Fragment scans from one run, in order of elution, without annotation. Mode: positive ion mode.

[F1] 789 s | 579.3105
Abundant: 579.308. Less abundant: 90.966	139.027	373.208	459.993. Low abundance: 111.031	166.082	184.874	220.989	232.975	237.090	243.066	246.103	262.999	315.121	328.210	380.074	447.507	453.180	506.081	513.072	575.373.

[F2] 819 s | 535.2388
Abundant: 535.235. Less abundant: 90.973	118.951	131.067	199.032	237.014	239.016	255.019	262.978	301.165	301.941	313.130	333.094	353.197	369.015	409.121	443.723	449.154	450.195	458.180	459.074	469.064.

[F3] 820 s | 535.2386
Abundant: 535.237. Less abundant: 77.028	124.841	135.022	184.955	207.053	221.936	239.013	244.863	266.997	274.193	301.910	302.670	355.214	380.117	403.050	403.078	417.118	425.064	532.327	532.467	533.303.

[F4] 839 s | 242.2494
Abundant: 100.097	142.139	186.194	242.249. Less abundant: 130.140	184.179. Low abundance: 55.043	93.037	101.098	120.024	122.949	128.124	143.144	181.023	184.955	185.951	196.965	198.189	224.106	226.095	229.735	235.066.

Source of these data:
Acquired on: maXis
This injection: method: C18 reversed phase, positive mode, maXis Impact; run type: blank
Data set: Metabolome vs Metagenome Project
Keywords: Bacteria, ISS
Repository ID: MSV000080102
